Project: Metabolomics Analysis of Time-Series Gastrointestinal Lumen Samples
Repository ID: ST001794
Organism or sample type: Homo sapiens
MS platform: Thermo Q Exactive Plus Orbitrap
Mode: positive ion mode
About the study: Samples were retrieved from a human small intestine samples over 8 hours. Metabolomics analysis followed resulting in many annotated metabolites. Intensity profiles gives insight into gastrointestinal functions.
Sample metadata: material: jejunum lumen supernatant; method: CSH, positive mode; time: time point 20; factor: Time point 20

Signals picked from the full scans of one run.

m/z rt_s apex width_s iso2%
270.2805 148 1.2e5 3 -
135.1021 149 4.9e5 3 -
424.8984 149 1.4e5 29 -
198.1966 149 1.3e5 56 -
196.1795 149 1.6e5 26 -
466.8869 149 1.1e5 9 -
214.0356 149 4.1e5 3 -
280.8912 150 1.0e5 7 -
393.3214 150 1.0e5 2 -
403.2833 151 1.1e5 2 -
508.3782 151 9.5e4 3 -
214.0680 151 1.3e5 5 -
159.0271 151 1.0e5 9 -
196.1204 151 9.9e4 33 -
214.0327 152 5.8e5 8 -
214.1062 152 4.2e5 72 -
214.0712 152 2.3e5 6 -
312.3637 152 2.2e5 3 -
369.2415 152 1.5e5 5 -
214.1162 152 1.1e5 3 -
683.5463 152 5.0e5 4 -
196.1809 152 1.8e5 25 -
313.2750 153 5.1e5 3 -
483.2261 153 3.9e5 4 -
415.2382 153 3.7e5 3 -
690.5356 153 2.8e5 3 -
713.6133 153 2.5e5 3 -
686.5774 153 2.5e5 2 -
551.2138 153 1.6e5 4 -
388.3435 153 1.4e5 3 -
473.1967 153 1.2e5 4 -
196.2222 154 8.8e4 10 -
337.3089 155 1.3e5 3 -
214.1502 155 4.5e5 6 -
499.3734 155 9.2e4 2 -
135.1021 155 5.8e5 3 -
282.2804 156 2.4e5 4 -
404.2965 156 1.7e5 3 -
214.1137 156 1.2e5 8 -
682.3658 156 1.2e5 2 -
654.3347 156 1.1e5 2 -
217.1058 156 8.7e4 4 -
309.2439 156 2.3e5 3 -
466.3313 156 2.3e5 4 -
510.3941 156 1.2e5 4 -
214.0643 156 1.2e5 5 -
477.3602 156 9.3e4 2 -
354.3380 157 1.9e5 6 -
214.0680 157 1.3e5 5 -
336.2910 157 5.4e5 3 -
455.3473 157 1.0e5 2 -
430.3908 159 4.2e5 3 -
252.0468 159 1.3e5 4 -
462.3922 159 1.0e5 4 -
196.2196 159 1.0e5 13 -
434.0186 159 9.4e4 8 -
196.1845 159 9.2e4 17 -
439.3159 159 3.1e5 3 -
270.2804 159 3.0e5 3 -
198.1779 160 2.3e5 4 -
214.1165 160 8.7e4 4 -
369.2418 160 2.3e5 4 -
214.0568 160 9.8e4 4 -
196.1187 160 9.2e4 6 -
683.5464 161 3.1e5 3 -
695.3951 161 2.2e5 3 -
399.3961 161 2.0e5 7 -
213.2290 161 1.4e5 5 -
214.9574 161 1.4e5 6 -
376.3201 161 1.1e5 4 -
760.5811 161 1.1e5 3 -
304.8957 161 9.0e4 7 -
674.4657 161 5.6e5 3 14
714.6089 161 1.6e5 2 -
551.2141 161 1.2e5 3 -
690.5355 161 9.4e4 2 -
702.4975 162 5.2e5 3 13
331.2858 162 5.2e5 3 -
691.5324 162 2.5e5 3 -
348.3124 162 2.3e5 3 -
421.2553 162 2.2e5 3 -
483.2262 162 1.9e5 3 -
415.2382 162 1.8e5 4 -
497.1428 162 8.8e4 1 -
716.5547 162 2.4e5 3 -
313.2751 162 2.2e5 3 -
125.1078 162 1.7e5 77 -
294.9402 162 9.7e4 11 -
164.1369 162 9.1e4 7 -
672.5290 163 3.7e5 3 -
717.5516 163 2.0e5 3 -
538.3890 163 1.9e5 4 -
740.6260 163 1.2e5 2 -
400.3800 163 9.5e4 2 -
183.1946 163 8.8e4 5 -
135.1021 164 5.2e5 5 -
628.5024 164 4.1e5 3 -
766.6405 164 3.3e5 3 -
441.2540 164 2.1e5 3 -
479.1711 164 9.0e4 2 -
743.5642 165 5.6e5 3 15
339.2908 165 2.0e5 4 -
735.5775 165 1.8e5 3 -
509.2417 165 1.8e5 3 -
742.5670 165 1.3e5 2 -
265.2537 165 1.1e5 3 -
349.2132 165 9.9e4 2 -
584.4757 165 5.3e5 2 -
214.1441 165 2.9e5 4 -
374.3280 165 1.7e5 2 -
442.3545 165 1.6e5 6 -
577.2295 165 1.1e5 3 -
417.2004 165 1.1e5 3 -
214.1473 166 5.5e5 18 -
395.2576 166 2.5e5 5 -
214.0678 166 1.7e5 6 -
214.1166 166 1.3e5 4 -
540.4491 167 5.7e5 3 -
214.0360 167 4.1e5 6 -
398.8991 167 1.0e5 4 -
534.8748 167 1.0e5 4 -
164.9307 167 9.7e4 2 -
424.8983 168 1.5e5 5 -
457.3309 168 1.1e5 2 -
414.3229 168 3.0e5 3 -
435.2523 168 1.7e5 3 -
362.9278 168 1.6e5 6 -
418.3120 168 1.6e5 2 -
217.1057 168 1.0e5 3 -
414.8701 168 1.0e5 5 -
135.1021 168 5.4e5 2 -
214.0306 168 4.4e5 2 -
252.0469 168 1.5e5 3 -
430.9154 168 1.4e5 6 -
466.8870 168 1.2e5 3 -
214.0625 168 1.2e5 4 -
225.2102 168 1.1e5 4 -
452.3963 169 5.1e5 3 -
352.8992 169 9.4e4 5 -
214.9564 169 1.2e5 12 -
214.1096 170 2.7e5 18 -
196.2222 170 9.7e4 14 -
415.2130 170 9.0e4 4 -
408.3701 170 3.7e5 3 -
214.0646 170 1.3e5 4 -
591.1465 170 9.7e4 4 -
391.3430 170 9.1e4 2 -
364.3435 171 2.5e5 2 -
523.1588 171 2.1e5 4 -
513.1299 171 1.4e5 2 -
241.1745 171 1.1e5 5 -
302.1418 171 1.1e5 8 -
529.1757 171 1.0e5 2 -
184.1817 171 1.0e5 4 -
432.2400 171 8.8e4 3 -
236.1686 171 4.7e5 3 -
516.4029 171 3.8e5 2 -
471.3449 171 3.2e5 2 -
140.0688 171 2.3e5 2 -
387.1835 171 1.7e5 3 -
359.3284 171 1.2e5 4 -
493.3267 172 5.8e5 2 -
765.5463 172 3.8e5 2 -
735.5773 172 3.1e5 2 -
339.2906 172 2.9e5 3 -
265.2538 172 2.5e5 2 -
395.2575 172 2.4e5 6 -
742.5670 172 2.1e5 2 -
766.6410 172 1.9e5 2 -
308.2958 172 1.8e5 3 -
731.5630 172 1.6e5 2 -
455.1712 172 1.6e5 3 -
214.1131 172 1.6e5 5 -
509.2419 172 1.4e5 4 -
124.0874 172 1.0e5 14 -
336.2523 172 1.0e5 3 -
350.2555 172 3.1e5 6 -
441.2542 172 1.7e5 4 -
402.3595 172 1.5e5 3 -
256.2283 173 9.3e4 2 -
196.1599 174 1.5e5 34 -
1012.6193 174 1.1e5 3 -
367.2836 174 9.4e4 2 -
260.1522 174 9.3e4 9 -
144.1389 174 8.7e4 7 -
244.1919 175 5.2e5 3 -
209.1548 175 4.9e5 2 -
424.2843 175 4.5e5 3 -
459.4175 175 4.1e5 3 -
444.3817 175 3.6e5 3 -
208.1707 175 3.3e5 3 -
227.2126 175 3.1e5 2 -
211.1705 175 3.0e5 2 -
193.1596 175 3.0e5 2 -
173.1333 175 2.9e5 2 -
191.1437 175 2.9e5 2 -
220.9352 175 2.9e5 11 -
214.0714 175 2.8e5 25 -
175.1489 175 2.4e5 3 -
417.3701 175 2.0e5 2 -
